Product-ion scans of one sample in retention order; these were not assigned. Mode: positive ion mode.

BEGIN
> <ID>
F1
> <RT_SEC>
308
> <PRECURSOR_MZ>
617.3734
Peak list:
83.046[0.408]
125.097[0.509]
128.062[0.438]
141.089[0.710]
149.134[0.592]
171.109[0.503]
189.100[0.509]
191.117[0.521]
207.097[0.462]
242.099[0.485]
249.151[0.397]
253.131[0.568]
265.121[0.598]
277.178[0.444]
283.154[0.397]
291.201[0.385]
303.134[0.538]
304.168[0.562]
307.219[0.568]
315.148[0.379]
335.208[0.663]
335.249[0.716]
337.094[0.580]
338.261[0.397]
373.213[0.538]
375.188[0.379]
394.235[0.385]
481.278[0.610]
501.270[0.473]
584.336[0.379]
597.325[0.509]
601.408[0.680]
614.349[0.544]
615.232[0.379]
615.352[1.000]
615.417[0.793]
END

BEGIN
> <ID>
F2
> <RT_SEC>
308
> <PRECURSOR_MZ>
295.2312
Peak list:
93.077[0.174]
95.082[0.148]
97.113[0.244]
107.098[0.218]
109.099[0.152]
121.095[0.137]
123.119[0.150]
125.082[0.172]
136.116[0.139]
137.105[0.327]
139.127[0.211]
145.097[0.153]
152.141[0.146]
155.126[0.137]
161.134[0.235]
163.140[0.126]
163.174[0.126]
179.134[0.305]
189.098[0.309]
189.120[0.257]
189.139[0.216]
191.132[0.155]
193.157[0.131]
199.175[0.227]
211.165[0.233]
225.072[0.148]
234.174[0.165]
241.227[0.139]
259.184[0.152]
259.228[0.139]
277.205[1.000]
277.246[0.567]
278.251[0.142]
279.240[0.211]
293.197[0.381]
295.229[0.760]
END

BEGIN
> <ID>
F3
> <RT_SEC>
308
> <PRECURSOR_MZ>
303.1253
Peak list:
83.090[0.873]
105.067[0.930]
107.085[0.845]
121.112[0.789]
141.150[0.930]
196.015[0.169]
197.096[0.958]
209.131[0.563]
221.093[0.183]
256.206[0.690]
257.212[0.563]
285.047[0.577]
287.189[1.000]
END

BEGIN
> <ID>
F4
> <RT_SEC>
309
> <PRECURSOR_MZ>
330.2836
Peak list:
88.032[0.095]
107.060[0.112]
107.076[0.090]
121.104[0.090]
126.105[0.119]
129.042[0.106]
135.118[0.131]
139.129[0.128]
149.061[0.144]
149.080[0.133]
149.106[0.108]
214.176[0.095]
217.163[0.138]
218.034[0.095]
228.215[0.114]
228.236[0.093]
229.225[0.087]
264.263[0.245]
265.291[0.081]
266.193[0.093]
267.141[0.085]
276.283[0.100]
276.300[0.098]
277.231[0.201]
293.263[0.119]
294.291[1.000]
295.196[0.114]
295.239[0.304]
295.305[0.218]
296.237[0.081]
311.194[0.087]
311.239[0.098]
312.230[0.340]
312.267[0.171]
312.297[0.250]
313.305[0.163]
END

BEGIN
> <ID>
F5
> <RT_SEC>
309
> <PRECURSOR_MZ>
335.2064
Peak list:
83.075[0.241]
85.063[0.189]
110.097[0.233]
123.074[0.261]
137.055[0.213]
140.129[0.201]
151.110[0.100]
159.120[0.309]
162.995[0.217]
163.062[0.233]
167.037[0.209]
179.142[0.289]
184.084[0.273]
185.988[0.169]
187.080[0.128]
187.143[0.161]
193.103[0.052]
199.108[0.080]
221.154[0.181]
223.109[0.145]
253.039[0.261]
257.063[0.177]
273.167[0.390]
273.252[0.237]
277.221[0.169]
290.286[0.145]
315.040[0.076]
315.174[0.161]
316.226[0.153]
316.268[0.185]
317.249[0.177]
332.400[0.133]
333.191[1.000]
333.241[0.217]
END

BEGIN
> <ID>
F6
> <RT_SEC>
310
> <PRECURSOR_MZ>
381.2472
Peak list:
95.052[0.484]
99.049[0.350]
127.082[0.388]
135.081[0.427]
143.087[0.318]
159.093[0.267]
159.119[0.465]
161.058[0.267]
181.129[0.414]
189.120[0.267]
191.115[0.369]
195.145[0.331]
217.158[0.331]
225.122[0.306]
229.013[0.299]
231.139[0.267]
234.162[0.357]
238.043[0.433]
239.103[0.509]
250.999[0.357]
263.173[0.363]
283.166[0.376]
291.212[0.287]
294.103[0.293]
313.091[0.318]
318.194[0.331]
327.283[0.618]
329.051[0.299]
330.270[0.325]
335.210[0.414]
363.218[0.274]
363.244[0.306]
379.164[0.599]
379.207[0.599]
379.252[1.000]
379.288[0.707]
END

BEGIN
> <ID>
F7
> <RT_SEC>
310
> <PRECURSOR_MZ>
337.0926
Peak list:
93.068[0.148]
98.067[0.166]
115.151[0.038]
123.098[0.081]
131.078[0.233]
133.110[0.163]
165.085[0.166]
167.077[0.090]
171.115[0.204]
187.111[0.119]
197.122[0.134]
209.123[0.132]
210.169[0.101]
221.049[0.103]
223.172[0.092]
237.060[0.121]
238.188[0.063]
241.175[0.114]
257.238[0.107]
275.232[0.159]
291.217[0.154]
296.993[0.090]
297.189[0.123]
301.142[0.092]
303.205[0.094]
311.162[0.130]
315.113[0.186]
318.245[0.096]
321.176[0.112]
335.149[0.237]
335.195[0.702]
335.238[1.000]
END

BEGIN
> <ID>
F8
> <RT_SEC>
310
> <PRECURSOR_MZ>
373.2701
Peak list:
123.045[0.352]
153.103[0.230]
159.080[0.274]
161.066[0.339]
163.159[0.296]
179.184[0.317]
183.123[0.244]
187.095[0.322]
187.129[0.217]
189.088[0.261]
199.142[0.383]
245.160[0.230]
249.160[0.244]
254.246[1.000]
254.283[0.204]
255.254[0.265]
261.127[0.213]
268.228[0.257]
277.221[0.226]
293.180[0.213]
295.054[0.217]
302.245[0.257]
303.092[0.222]
313.146[0.265]
317.204[0.226]
317.243[0.252]
323.162[0.248]
324.202[0.235]
335.222[0.217]
336.214[0.235]
339.227[0.261]
355.201[0.339]
355.230[0.204]
357.270[0.313]
367.255[0.213]
373.268[0.735]
END

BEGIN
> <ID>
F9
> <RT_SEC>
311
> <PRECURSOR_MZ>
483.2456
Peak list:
95.087[0.040]
153.089[0.071]
159.077[0.036]
159.094[0.039]
173.126[0.039]
179.066[0.038]
189.108[0.038]
202.099[0.036]
213.062[0.040]
213.097[0.045]
239.098[0.056]
239.121[0.112]
259.218[0.036]
267.139[0.047]
268.131[0.037]
269.132[0.047]
275.194[0.038]
281.078[0.037]
295.140[0.078]
295.186[0.083]
295.265[0.039]
296.146[0.040]
297.140[0.039]
323.216[0.047]
326.156[0.042]
345.171[0.053]
363.271[0.051]
431.300[0.036]
465.282[0.042]
467.238[0.038]
467.301[0.038]
481.202[0.051]
481.236[0.043]
481.278[0.062]
481.312[0.061]
483.239[1.000]
END

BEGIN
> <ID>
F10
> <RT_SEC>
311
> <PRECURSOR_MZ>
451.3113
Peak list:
101.066[0.206]
171.100[0.164]
178.107[0.161]
183.133[0.148]
189.127[0.153]
194.123[0.148]
196.189[0.214]
199.124[0.177]
207.095[0.193]
219.142[0.164]
221.097[0.169]
253.177[0.166]
259.071[0.148]
261.141[0.185]
264.222[0.158]
267.118[0.161]
268.239[1.000]
269.269[0.277]
269.295[0.295]
269.324[0.227]
275.105[0.153]
280.180[0.150]
285.224[0.156]
289.129[0.216]
291.145[0.208]
303.169[0.166]
321.272[0.229]
329.068[0.161]
335.132[0.169]
356.220[0.206]
371.235[0.158]
434.289[0.166]
449.168[0.150]
449.224[0.301]
449.292[0.546]
451.309[0.409]
END

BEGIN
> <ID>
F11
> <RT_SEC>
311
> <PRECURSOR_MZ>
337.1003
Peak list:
109.061[0.129]
113.054[0.135]
117.059[0.080]
168.099[0.129]
169.083[0.095]
171.122[0.114]
250.172[0.105]
258.120[0.060]
259.149[0.071]
262.164[0.030]
275.176[0.095]
291.192[0.047]
292.196[0.069]
303.149[0.133]
304.177[0.075]
313.143[0.084]
317.206[0.082]
321.214[0.185]
335.140[0.284]
335.212[1.000]
337.099[0.770]
END

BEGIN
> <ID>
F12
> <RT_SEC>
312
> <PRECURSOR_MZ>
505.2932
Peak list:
98.039[0.244]
143.088[0.392]
150.108[0.232]
150.999[0.364]
163.084[0.228]
165.100[0.408]
177.157[0.344]
192.073[0.292]
209.132[0.208]
217.016[0.232]
223.132[0.308]
227.074[0.236]
245.142[0.208]
245.163[0.220]
249.099[0.224]
266.168[0.216]
279.088[0.336]
289.186[0.248]
295.149[0.276]
297.177[0.272]
298.244[0.372]
317.112[0.424]
317.170[0.616]
318.133[0.308]
318.191[0.264]
333.134[0.276]
347.183[0.272]
361.266[0.272]
469.354[0.348]
473.280[0.236]
502.297[0.264]
503.138[0.240]
503.200[0.576]
503.265[0.688]
503.314[0.660]
503.365[1.000]
END

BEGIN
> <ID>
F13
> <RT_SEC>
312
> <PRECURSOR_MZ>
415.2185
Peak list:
91.044[0.032]
91.062[0.044]
107.093[0.031]
109.087[0.053]
111.066[0.036]
119.073[0.988]
119.094[1.000]
120.076[0.167]
120.099[0.076]
121.072[0.031]
127.036[0.031]
133.044[0.048]
133.075[0.029]
134.055[0.027]
135.072[0.120]
135.091[0.193]
136.090[0.037]
147.047[0.046]
147.093[0.039]
149.071[0.043]
152.101[0.032]
172.125[0.026]
197.081[0.027]
215.106[0.034]
245.143[0.029]
247.097[0.028]
252.136[0.030]
278.206[0.028]
281.085[0.044]
281.116[0.073]
281.169[0.036]
282.102[0.030]
298.125[0.048]
326.097[0.026]
328.222[0.030]
413.120[0.031]
END

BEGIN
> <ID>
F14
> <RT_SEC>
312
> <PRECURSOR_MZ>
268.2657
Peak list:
97.089[0.864]
111.089[0.741]
111.106[0.618]
111.132[0.840]
123.099[0.667]
125.081[0.519]
125.109[0.877]
165.106[0.333]
181.126[0.716]
185.067[0.988]
209.094[0.408]
209.144[0.815]
210.164[0.568]
211.140[0.618]
211.190[0.383]
211.229[0.630]
229.200[0.210]
247.145[0.408]
249.144[0.618]
250.275[0.840]
251.181[1.000]
251.208[0.741]
END

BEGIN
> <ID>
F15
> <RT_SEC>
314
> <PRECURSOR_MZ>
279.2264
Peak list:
95.088[0.039]
109.026[0.178]
119.087[0.140]
129.061[0.140]
131.087[0.156]
133.097[0.160]
135.081[0.112]
179.142[0.048]
185.184[0.107]
195.111[0.145]
219.063[0.151]
233.202[0.112]
233.228[0.083]
243.211[0.162]
245.194[0.075]
261.225[0.077]
262.922[0.046]
263.208[0.090]
263.235[0.092]
273.133[0.077]
275.094[0.123]
277.199[0.086]
279.224[1.000]
END

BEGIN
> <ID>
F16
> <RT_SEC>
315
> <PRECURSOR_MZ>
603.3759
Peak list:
99.039[0.213]
168.100[0.239]
171.099[0.216]
177.051[0.285]
189.123[0.223]
191.092[0.233]
205.081[0.256]
227.113[0.931]
228.126[0.554]
240.142[0.220]
245.122[0.262]
249.150[0.220]
267.196[0.243]
270.246[0.233]
291.225[0.223]
295.187[0.325]
300.115[0.216]
313.143[0.236]
313.213[0.220]
319.189[0.213]
375.208[0.308]
379.199[0.321]
387.274[0.229]
397.212[0.390]
401.212[0.223]
407.233[0.354]
415.220[0.338]
415.274[0.223]
426.231[0.331]
427.249[0.236]
567.309[0.220]
568.316[0.272]
585.321[0.462]
588.305[0.226]
601.356[1.000]
603.378[0.590]
END

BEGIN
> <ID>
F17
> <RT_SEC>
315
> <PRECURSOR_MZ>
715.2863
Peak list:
107.092[0.039]
137.054[0.035]
137.067[0.049]
145.032[0.115]
177.055[1.000]
177.090[0.060]
178.056[0.280]
185.097[0.046]
189.099[0.054]
190.092[0.066]
203.110[0.086]
221.128[0.042]
227.167[0.039]
241.104[0.049]
247.056[0.047]
265.070[0.039]
273.192[0.041]
279.081[0.039]
282.137[0.036]
285.191[0.040]
299.155[0.045]
327.156[0.172]
327.195[0.041]
335.193[0.043]
353.111[0.065]
377.278[0.044]
392.319[0.036]
398.212[0.041]
405.277[0.037]
417.233[0.047]
419.273[0.047]
521.231[0.037]
534.421[0.036]
569.266[0.046]
713.319[0.071]
713.360[0.057]
END

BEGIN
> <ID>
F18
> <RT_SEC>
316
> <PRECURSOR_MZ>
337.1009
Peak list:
93.067[0.040]
95.084[0.033]
95.102[0.020]
107.081[0.057]
113.098[0.039]
125.117[0.028]
180.149[0.026]
181.112[0.022]
189.103[0.035]
190.118[0.026]
194.115[0.028]
194.145[0.021]
200.137[0.035]
213.106[0.023]
233.071[0.025]
235.128[0.021]
261.182[0.021]
263.190[0.026]
277.206[0.022]
293.210[0.025]
295.236[0.045]
299.208[0.065]
317.191[0.020]
318.223[0.032]
335.211[1.000]
335.273[0.331]
337.097[0.209]
END

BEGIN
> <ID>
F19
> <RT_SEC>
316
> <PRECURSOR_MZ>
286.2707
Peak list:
95.087[0.043]
108.087[0.026]
135.087[0.023]
141.090[0.024]
168.144[0.020]
179.188[0.021]
197.192[0.034]
219.034[0.022]
238.252[0.125]
239.259[0.035]
248.240[0.035]
250.265[0.105]
251.255[0.049]
267.213[0.021]
268.266[1.000]
269.266[0.176]
269.306[0.029]
286.269[0.130]
END

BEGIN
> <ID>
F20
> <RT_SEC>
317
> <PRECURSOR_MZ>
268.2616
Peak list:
95.092[0.924]
111.125[0.634]
125.058[1.000]
135.099[0.656]
135.127[0.796]
161.084[0.473]
167.088[0.236]
167.133[0.634]
175.102[0.645]
181.019[0.677]
193.109[0.623]
203.147[0.494]
206.162[0.742]
209.118[0.806]
209.240[0.634]
223.139[0.613]
229.221[0.849]
231.229[0.688]
238.232[0.613]
238.287[0.667]
239.262[0.247]
249.192[0.452]
250.161[0.355]
250.271[0.796]
END

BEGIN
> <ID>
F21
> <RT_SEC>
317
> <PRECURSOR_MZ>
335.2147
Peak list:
143.138[0.384]
149.104[0.849]
164.117[0.616]
165.122[0.959]
173.097[0.726]
175.142[0.603]
175.178[0.863]
203.097[0.603]
223.159[1.000]
229.043[0.452]
250.179[0.945]
271.165[0.452]
273.147[0.644]
289.183[0.918]
290.256[0.603]
293.124[0.589]
294.231[0.781]
294.269[0.342]
296.138[0.863]
308.308[0.589]
315.238[0.603]
317.201[0.384]
318.245[0.288]
333.089[0.671]
333.228[0.219]
333.302[0.479]
END

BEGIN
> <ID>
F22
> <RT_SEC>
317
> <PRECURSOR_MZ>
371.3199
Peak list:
95.103[0.087]
99.062[0.064]
99.079[0.145]
107.084[0.073]
107.102[0.104]
125.120[0.103]
131.084[0.060]
144.126[0.065]
147.099[0.065]
159.144[0.078]
165.089[0.055]
173.107[0.169]
182.115[0.068]
191.143[0.096]
195.105[0.132]
245.177[0.081]
245.255[0.072]
251.200[0.059]
268.251[0.820]
268.301[1.000]
269.256[0.397]
269.308[0.056]
273.182[0.058]
273.228[0.068]
277.210[0.065]
277.272[0.119]
291.182[0.082]
291.210[0.060]
295.268[0.065]
315.200[0.090]
334.283[0.065]
347.291[0.073]
353.261[0.077]
369.179[0.101]
369.264[0.070]
369.296[0.072]
END

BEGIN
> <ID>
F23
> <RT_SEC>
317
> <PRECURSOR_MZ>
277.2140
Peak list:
94.081[0.881]
95.094[1.000]
109.096[0.670]
125.095[0.490]
133.080[0.740]
149.146[0.360]
157.107[0.410]
165.000[0.540]
165.116[0.740]
167.126[0.360]
177.085[0.430]
180.143[0.400]
181.097[0.130]
201.184[0.520]
207.122[0.350]
209.143[0.400]
233.219[0.440]
241.222[0.490]
259.215[0.410]
260.168[0.430]
END

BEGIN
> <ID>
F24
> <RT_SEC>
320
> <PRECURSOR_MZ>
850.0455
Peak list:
95.088[0.070]
132.105[0.070]
133.115[0.081]
167.093[0.062]
168.178[0.062]
170.085[0.060]
184.116[0.090]
203.025[0.072]
203.113[0.062]
232.035[0.092]
236.960[0.061]
257.950[0.068]
267.125[0.064]
287.177[0.094]
293.130[0.070]
297.243[0.062]
299.924[0.070]
305.146[0.092]
309.194[0.080]
310.230[0.071]
347.160[0.064]
362.090[0.068]
411.943[0.143]
419.198[0.074]
431.956[0.069]
452.906[0.064]
543.940[0.096]
563.278[0.069]
563.990[0.074]
675.977[0.090]
808.004[1.000]
808.171[0.070]
809.002[0.176]
847.471[0.078]
847.513[0.075]
848.503[0.082]
END

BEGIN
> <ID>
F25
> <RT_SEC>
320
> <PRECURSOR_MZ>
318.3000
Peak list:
121.107[0.632]
149.081[0.509]
152.133[0.981]
171.097[0.424]
173.146[0.349]
177.061[0.368]
179.120[0.330]
185.158[0.830]
205.163[0.396]
217.199[0.321]
227.164[0.547]
243.181[0.434]
252.300[0.453]
254.268[0.396]
263.072[0.471]
264.278[0.528]
271.217[0.471]
273.176[0.726]
273.198[0.387]
282.277[1.000]
300.257[0.953]
300.282[0.660]
300.316[0.613]
301.228[0.736]
301.270[0.273]
316.294[0.368]
316.341[0.538]
END

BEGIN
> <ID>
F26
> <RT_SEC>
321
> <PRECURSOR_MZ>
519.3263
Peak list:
172.079[0.178]
183.097[0.153]
184.071[0.229]
192.102[0.175]
195.135[0.175]
207.063[0.158]
207.097[0.145]
209.148[0.169]
216.190[0.145]
223.122[0.180]
227.122[0.167]
230.206[0.148]
233.081[0.188]
235.160[0.191]
242.202[0.150]
251.157[0.180]
263.157[0.202]
265.122[0.158]
276.206[0.224]
281.133[0.298]
287.096[0.183]
305.208[0.145]
319.181[0.301]
375.234[0.183]
377.223[0.243]
383.223[0.148]
423.217[0.158]
435.291[0.158]
461.278[0.153]
475.285[0.158]
480.345[0.180]
501.327[0.164]
503.337[0.150]
517.258[0.216]
517.313[0.688]
519.330[1.000]
END

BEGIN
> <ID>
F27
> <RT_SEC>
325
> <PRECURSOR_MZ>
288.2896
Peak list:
101.056[0.058]
121.102[0.033]
166.102[0.122]
201.173[0.094]
219.091[0.144]
221.894[0.111]
267.060[0.150]
270.049[0.089]
270.276[1.000]
END

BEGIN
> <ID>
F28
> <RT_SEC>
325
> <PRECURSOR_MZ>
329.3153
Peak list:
97.064[0.073]
105.036[0.149]
128.109[0.208]
149.061[1.000]
159.122[0.125]
161.129[0.075]
165.114[0.108]
169.125[0.143]
205.080[0.100]
208.148[0.106]
237.205[0.143]
253.187[0.112]
263.154[0.079]
267.169[0.079]
268.161[0.116]
268.257[0.730]
269.295[0.071]
271.075[0.116]
283.190[0.058]
293.245[0.100]
294.202[0.110]
309.198[0.083]
309.235[0.110]
311.194[0.178]
312.203[0.125]
313.173[0.100]
313.210[0.156]
315.162[0.054]
315.253[0.042]
327.175[0.149]
327.221[0.110]
329.312[0.552]
END

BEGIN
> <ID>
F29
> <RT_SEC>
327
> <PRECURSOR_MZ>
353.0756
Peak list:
91.057[0.138]
99.073[0.023]
100.083[0.085]
107.088[0.140]
111.113[0.099]
123.081[0.105]
135.083[0.115]
139.073[0.085]
147.114[0.090]
177.086[0.066]
183.095[0.094]
189.169[0.110]
193.124[0.174]
221.116[0.121]
225.104[0.105]
227.142[0.092]
230.134[0.089]
244.019[0.083]
255.121[0.096]
275.192[0.099]
277.226[0.110]
279.237[0.064]
294.166[0.082]
297.242[0.140]
300.026[0.078]
331.182[0.200]
335.177[0.087]
335.220[0.270]
337.237[0.074]
351.182[0.135]
351.261[0.085]
353.076[1.000]
END

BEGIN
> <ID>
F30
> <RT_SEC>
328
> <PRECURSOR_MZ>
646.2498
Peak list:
113.052[0.075]
121.106[0.082]
149.059[0.832]
150.061[0.109]
155.049[0.097]
156.069[0.079]
171.104[0.094]
225.158[0.086]
229.151[0.089]
249.127[0.086]
271.187[0.081]
291.188[0.079]
305.232[0.080]
308.220[0.083]
315.127[1.000]
316.135[0.126]
325.167[0.103]
327.214[0.081]
329.154[0.097]
331.174[0.077]
331.215[0.083]
332.123[0.151]
332.161[0.302]
332.301[0.071]
333.097[0.142]
333.163[0.151]
333.214[0.174]
335.200[0.087]
337.077[0.675]
337.110[0.952]
361.148[0.083]
395.214[0.071]
630.237[0.089]
643.372[0.081]
643.455[0.075]
644.396[0.162]
END

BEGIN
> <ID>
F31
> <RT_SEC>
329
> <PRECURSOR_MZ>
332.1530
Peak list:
142.047[0.068]
149.059[1.000]
150.061[0.069]
157.098[0.071]
175.065[0.041]
175.115[0.036]
201.161[0.118]
208.182[0.070]
211.136[0.042]
217.115[0.068]
235.190[0.033]
239.214[0.066]
250.220[0.025]
255.933[0.063]
264.265[0.076]
265.166[0.029]
268.257[0.053]
269.119[0.053]
269.178[0.066]
269.279[0.041]
271.192[0.067]
275.199[0.046]
281.251[0.041]
285.053[0.068]
293.146[0.045]
299.264[0.090]
312.255[0.027]
315.086[0.077]
316.096[0.070]
317.155[0.055]
330.300[0.055]
END

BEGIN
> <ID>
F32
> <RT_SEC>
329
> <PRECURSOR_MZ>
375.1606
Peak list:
97.059[0.125]
99.077[0.120]
105.026[0.102]
127.063[0.113]
127.074[0.124]
135.068[0.090]
147.101[0.090]
149.062[1.000]
150.052[0.080]
167.074[0.081]
167.124[0.097]
175.132[0.094]
175.153[0.078]
187.108[0.110]
193.106[0.094]
217.141[0.076]
222.104[0.102]
237.198[0.083]
244.131[0.111]
249.084[0.072]
249.140[0.131]
261.219[0.080]
278.136[0.076]
280.214[0.106]
286.139[0.110]
291.188[0.072]
295.161[0.115]
297.217[0.085]
311.220[0.157]
317.217[0.087]
319.230[0.076]
341.218[0.106]
347.095[0.097]
373.126[0.078]
373.155[0.108]
373.206[0.164]
END

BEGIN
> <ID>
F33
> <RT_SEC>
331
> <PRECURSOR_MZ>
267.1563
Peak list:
94.071[0.469]
96.096[0.074]
97.056[0.327]
99.041[0.309]
99.079[0.809]
111.116[0.315]
123.057[0.408]
131.091[0.383]
149.122[0.296]
167.115[0.284]
189.014[0.321]
205.040[0.370]
211.091[0.346]
213.077[0.266]
217.043[0.383]
230.200[0.247]
247.169[0.340]
247.205[0.296]
249.119[0.210]
249.188[1.000]
250.143[0.321]
250.185[0.624]
265.139[0.346]
265.189[0.222]
END

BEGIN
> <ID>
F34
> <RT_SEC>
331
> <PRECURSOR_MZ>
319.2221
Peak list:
83.092[0.065]
105.069[0.040]
111.109[0.070]
133.103[0.046]
139.108[0.043]
162.049[0.015]
167.062[0.046]
175.145[0.040]
177.155[0.046]
179.139[0.066]
183.133[0.042]
189.123[0.026]
205.089[0.045]
209.115[0.060]
218.168[0.039]
219.197[0.049]
227.062[0.044]
227.186[0.039]
233.137[0.032]
235.131[0.043]
256.137[0.047]
271.167[0.089]
273.184[0.034]
275.034[0.056]
281.260[0.047]
282.160[0.035]
296.695[0.046]
297.840[0.017]
299.239[0.053]
300.239[0.045]
301.194[0.065]
302.213[0.079]
311.115[0.030]
317.204[0.092]
317.242[0.129]
319.219[1.000]
END

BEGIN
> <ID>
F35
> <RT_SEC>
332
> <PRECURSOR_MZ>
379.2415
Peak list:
107.076[0.096]
147.102[0.072]
149.027[0.097]
155.107[0.056]
157.120[0.101]
167.160[0.101]
169.124[0.080]
177.107[0.075]
177.191[0.091]
181.134[0.067]
183.132[0.106]
191.054[0.093]
207.082[0.068]
227.159[0.065]
227.178[0.136]
231.178[0.104]
241.100[0.075]
254.230[0.080]
262.151[0.148]
267.122[0.068]
267.166[0.084]
267.188[0.059]
268.153[0.097]
279.200[0.101]
279.230[0.294]
280.184[0.085]
317.211[0.129]
317.244[0.110]
321.142[0.077]
332.215[0.109]
351.174[0.067]
355.171[0.062]
377.179[0.106]
377.223[0.291]
377.294[0.058]
379.241[1.000]
END

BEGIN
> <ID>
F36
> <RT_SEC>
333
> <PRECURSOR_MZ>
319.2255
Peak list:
95.045[0.068]
97.063[0.085]
123.095[0.118]
126.092[0.074]
159.091[0.072]
163.127[0.081]
175.182[0.068]
203.149[0.048]
219.196[0.081]
227.080[0.081]
245.218[0.098]
255.091[0.064]
255.146[0.082]
264.238[0.064]
273.177[0.030]
280.228[0.082]
281.216[0.056]
281.311[0.097]
285.215[0.091]
286.195[0.064]
300.148[0.069]
301.170[0.058]
301.202[0.088]
301.284[0.059]
303.243[0.078]
317.112[0.058]
317.227[0.059]
319.221[1.000]
END

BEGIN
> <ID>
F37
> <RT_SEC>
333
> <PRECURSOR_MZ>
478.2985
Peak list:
81.067[0.045]
95.084[0.055]
100.073[0.056]
111.080[0.053]
118.081[0.050]
123.114[0.053]
125.096[0.087]
127.068[0.041]
135.114[0.054]
151.071[0.044]
151.143[0.038]
153.088[0.083]
161.058[0.048]
161.124[0.046]
167.116[0.049]
175.109[0.043]
186.140[0.042]
193.160[0.044]
198.047[0.063]
215.125[0.040]
223.162[0.040]
263.225[0.041]
269.171[0.040]
274.195[0.059]
292.245[0.040]
305.168[0.047]
309.192[0.040]
319.180[0.040]
335.172[0.073]
337.271[1.000]
338.275[0.342]
339.274[0.096]
347.214[0.040]
417.171[0.047]
463.292[0.060]
476.320[0.066]
END

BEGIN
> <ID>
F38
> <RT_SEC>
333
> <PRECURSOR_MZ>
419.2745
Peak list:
95.084[0.060]
111.081[0.128]
113.042[0.081]
121.094[0.057]
132.078[0.066]
137.120[0.052]
141.081[0.041]
170.108[0.052]
187.016[0.057]
201.152[0.072]
209.102[0.060]
217.115[0.058]
221.089[0.056]
223.078[0.047]
227.106[0.047]
227.993[0.045]
248.203[0.041]
259.144[0.049]
266.095[0.049]
332.166[0.058]
345.161[0.041]
348.205[0.039]
359.204[0.058]
362.314[0.041]
367.291[0.050]
371.148[0.067]
376.312[0.099]
377.131[0.054]
380.961[0.068]
397.073[0.080]
397.139[0.047]
399.237[0.047]
401.289[0.058]
417.253[0.101]
417.314[0.042]
419.269[1.000]
END

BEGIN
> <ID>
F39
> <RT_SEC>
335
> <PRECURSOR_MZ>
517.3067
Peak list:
104.104[0.021]
124.997[0.024]
125.099[0.021]
131.088[0.040]
149.053[0.021]
151.041[0.023]
151.094[0.021]
166.059[0.035]
184.073[1.000]
195.160[0.027]
227.146[0.027]
229.152[0.036]
233.140[0.024]
233.168[0.036]
263.221[0.049]
275.140[0.028]
291.096[0.021]
293.132[0.041]
374.235[0.027]
407.167[0.023]
467.333[0.021]
502.302[0.037]
502.355[0.020]
515.278[0.055]
515.349[0.042]
515.391[0.021]
517.302[0.115]
END

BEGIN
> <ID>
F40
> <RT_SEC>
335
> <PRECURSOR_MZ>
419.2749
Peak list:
95.057[0.083]
124.091[0.076]
159.102[0.088]
175.166[0.077]
177.097[0.052]
181.140[0.076]
189.119[0.053]
195.105[0.058]
197.866[0.057]
205.125[0.054]
209.148[0.080]
211.117[0.067]
215.134[0.062]
218.080[0.052]
229.149[0.056]
233.142[0.073]
251.124[0.081]
254.985[0.058]
259.176[0.052]
263.151[0.052]
278.155[0.048]
291.164[0.058]
293.158[0.075]
316.295[0.082]
327.098[0.063]
347.151[0.058]
361.283[0.052]
367.190[0.052]
385.232[0.088]
385.261[0.065]
403.305[0.055]
403.331[0.067]
417.193[0.052]
417.271[0.149]
417.331[0.092]
419.273[1.000]
END

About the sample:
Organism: Homo sapiens
Instrument: maXis
Preparation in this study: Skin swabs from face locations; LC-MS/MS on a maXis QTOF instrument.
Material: facial skin swab
Treatment: Colgate facial cleanser
Time: day 1, 8 hours after first use
Study: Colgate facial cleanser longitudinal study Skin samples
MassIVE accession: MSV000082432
